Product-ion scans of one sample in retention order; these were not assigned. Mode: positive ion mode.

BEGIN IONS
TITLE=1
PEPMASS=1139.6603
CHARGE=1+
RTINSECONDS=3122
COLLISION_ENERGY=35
1081.590 100
1121.576 38
1010.600 4
1111.564 3
1082.557 3
1053.576 2
END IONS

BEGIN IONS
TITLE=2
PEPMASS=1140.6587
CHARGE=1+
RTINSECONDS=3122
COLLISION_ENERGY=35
1082.607 100
1081.711 71
1122.565 46
1121.593 21
1011.606 4
1054.605 3
1112.636 3
1010.548 2
END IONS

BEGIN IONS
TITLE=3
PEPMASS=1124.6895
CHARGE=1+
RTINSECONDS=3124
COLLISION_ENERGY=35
1066.635 100
1065.707 53
1106.656 24
1105.725 12
995.545 7
994.584 4
1096.643 4
1038.612 4
1067.751 2
END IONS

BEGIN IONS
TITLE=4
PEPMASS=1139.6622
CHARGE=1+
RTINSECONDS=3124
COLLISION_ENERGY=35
1081.509 100
1121.541 39
1010.487 5
1111.676 3
1053.510 3
1082.673 3
END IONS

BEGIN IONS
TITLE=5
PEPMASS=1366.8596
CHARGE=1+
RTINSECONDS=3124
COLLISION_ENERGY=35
478.458 100
1030.600 92
1341.534 49
END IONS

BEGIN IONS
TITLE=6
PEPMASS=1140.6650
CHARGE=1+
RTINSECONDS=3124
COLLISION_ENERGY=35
1082.565 100
1122.623 44
1081.744 26
1121.752 6
1011.614 4
1054.561 2
1083.697 2
END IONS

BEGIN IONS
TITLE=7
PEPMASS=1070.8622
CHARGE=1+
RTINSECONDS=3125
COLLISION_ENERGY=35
496.381 100
419.295 17
END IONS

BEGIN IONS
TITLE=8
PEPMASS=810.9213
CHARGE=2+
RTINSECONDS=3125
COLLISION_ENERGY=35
736.340 100
736.956 88
680.060 83
1164.514 29
722.572 22
666.080 22
787.858 20
1165.518 18
1221.554 13
680.961 13
788.631 13
1065.518 12
728.024 8
1222.502 8
793.195 7
994.401 7
793.955 6
723.447 5
END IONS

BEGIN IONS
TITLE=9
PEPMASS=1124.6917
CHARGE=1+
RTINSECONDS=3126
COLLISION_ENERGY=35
1066.614 100
1106.548 28
1065.755 17
995.646 6
1067.527 5
1038.721 3
1096.770 2
1038.090 2
END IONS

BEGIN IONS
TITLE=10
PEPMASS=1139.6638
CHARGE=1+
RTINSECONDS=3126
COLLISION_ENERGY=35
1081.550 100
1121.540 36
1010.571 4
1053.536 3
1111.702 2
1082.559 2
END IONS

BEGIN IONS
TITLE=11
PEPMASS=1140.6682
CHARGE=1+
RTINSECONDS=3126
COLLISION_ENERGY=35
1082.566 100
1081.545 42
1122.564 39
1121.591 14
1011.477 5
1054.695 3
1112.620 3
1083.498 2
END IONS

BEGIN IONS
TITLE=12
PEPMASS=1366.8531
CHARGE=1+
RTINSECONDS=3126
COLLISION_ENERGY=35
952.582 100
1144.524 57
1030.793 39
1110.069 31
1166.664 29
859.713 17
1072.775 11
END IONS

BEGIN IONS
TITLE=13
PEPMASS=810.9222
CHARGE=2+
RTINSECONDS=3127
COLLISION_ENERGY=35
736.336 100
680.114 94
737.022 74
788.090 34
1164.552 32
722.566 24
1165.519 19
666.034 17
1065.478 15
793.182 13
1221.504 11
1222.536 8
793.921 8
994.513 7
1066.505 7
728.080 6
788.896 5
308.259 4
END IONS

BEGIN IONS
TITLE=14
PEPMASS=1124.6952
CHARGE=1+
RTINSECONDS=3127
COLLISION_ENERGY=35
1066.672 100
1106.673 24
1065.799 23
995.670 6
1038.583 5
1096.437 4
1105.829 4
1067.736 4
994.624 2
END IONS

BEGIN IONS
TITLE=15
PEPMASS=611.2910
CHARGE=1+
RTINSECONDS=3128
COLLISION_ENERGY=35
450.239 100
399.320 76
449.251 72
398.245 59
579.225 41
397.266 31
448.281 21
195.017 15
438.336 13
369.298 11
367.317 10
366.279 10
437.283 9
196.048 9
365.241 7
593.229 7
436.324 7
368.294 6
END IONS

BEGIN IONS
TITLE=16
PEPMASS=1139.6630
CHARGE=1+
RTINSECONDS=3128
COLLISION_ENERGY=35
1081.582 100
1121.564 38
1010.512 4
1082.505 3
1053.500 3
1111.538 2
END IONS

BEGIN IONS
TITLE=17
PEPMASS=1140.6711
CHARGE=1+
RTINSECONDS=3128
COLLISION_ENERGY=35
1082.562 100
1081.558 44
1122.619 38
1121.737 20
1011.530 4
1112.687 3
1054.623 3
1083.459 3
END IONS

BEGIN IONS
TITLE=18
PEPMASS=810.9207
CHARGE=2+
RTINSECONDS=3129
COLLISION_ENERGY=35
736.355 100
680.080 86
737.102 76
1164.548 29
788.054 26
722.699 23
666.100 22
1165.508 15
1221.536 15
793.512 14
1065.508 11
1222.598 8
727.643 8
994.413 7
680.959 7
792.743 7
1066.596 6
789.076 5
END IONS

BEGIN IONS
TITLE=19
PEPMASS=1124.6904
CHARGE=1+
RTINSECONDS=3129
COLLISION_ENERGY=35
1066.554 100
1106.644 21
995.498 7
1096.448 4
1106.024 4
1067.583 3
1038.620 3
END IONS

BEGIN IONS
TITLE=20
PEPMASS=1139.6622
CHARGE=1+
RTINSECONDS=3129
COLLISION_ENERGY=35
1081.563 100
1121.543 37
1010.518 4
1082.635 3
1053.612 3
1111.402 3
END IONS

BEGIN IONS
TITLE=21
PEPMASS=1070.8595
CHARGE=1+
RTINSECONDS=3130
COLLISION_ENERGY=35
496.389 100
419.286 16
END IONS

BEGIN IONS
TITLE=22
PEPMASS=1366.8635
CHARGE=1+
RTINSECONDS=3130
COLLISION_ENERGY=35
992.922 100
1110.991 45
1028.232 31
478.500 20
1323.932 7
END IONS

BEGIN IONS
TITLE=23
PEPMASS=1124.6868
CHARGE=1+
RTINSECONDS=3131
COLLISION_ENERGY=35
1066.688 100
1106.541 27
1066.012 25
995.600 6
1038.616 4
1096.620 4
1067.623 3
1062.634 2
994.646 2
864.580 2
END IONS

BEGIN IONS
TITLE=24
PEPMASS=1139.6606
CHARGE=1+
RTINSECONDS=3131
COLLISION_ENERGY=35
1081.570 100
1121.598 38
1010.461 4
1082.520 3
1053.622 3
1111.546 3
END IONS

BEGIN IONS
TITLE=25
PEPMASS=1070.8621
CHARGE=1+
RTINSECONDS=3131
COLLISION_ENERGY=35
496.339 100
419.335 14
END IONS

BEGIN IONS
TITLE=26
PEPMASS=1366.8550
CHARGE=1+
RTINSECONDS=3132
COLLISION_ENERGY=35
988.479 100
1137.226 56
1021.528 28
END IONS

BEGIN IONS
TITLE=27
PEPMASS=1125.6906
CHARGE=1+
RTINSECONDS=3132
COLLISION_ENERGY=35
1067.582 100
1066.562 76
1107.581 27
1106.581 16
996.631 6
995.620 5
1097.651 3
1039.625 3
1038.653 2
864.468 2
END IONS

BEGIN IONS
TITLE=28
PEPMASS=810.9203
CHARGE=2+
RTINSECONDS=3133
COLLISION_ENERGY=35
736.387 100
680.072 76
736.990 54
788.083 25
1164.510 23
666.075 21
722.691 19
1165.491 14
1065.428 11
1221.552 11
680.983 10
794.050 9
793.201 8
727.698 7
994.509 6
1222.558 6
1066.408 6
308.299 4
END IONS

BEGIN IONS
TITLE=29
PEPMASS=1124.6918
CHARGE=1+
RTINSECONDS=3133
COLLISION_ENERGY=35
1066.711 100
1066.110 43
1106.642 29
995.669 7
1096.559 5
1038.657 5
1105.936 4
1067.689 4
994.913 3
864.502 3
END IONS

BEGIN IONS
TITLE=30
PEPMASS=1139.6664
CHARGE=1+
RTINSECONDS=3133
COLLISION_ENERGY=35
1081.545 100
1121.581 39
1010.453 4
1082.483 4
1111.553 3
1053.577 3
END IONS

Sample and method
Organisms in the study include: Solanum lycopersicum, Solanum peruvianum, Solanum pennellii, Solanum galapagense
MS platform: LTQ-FT (Thermo Fisher Scientific)
Run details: cultivar: LA3858; organism: Solanum peruvianum; tissue: fruit
Study: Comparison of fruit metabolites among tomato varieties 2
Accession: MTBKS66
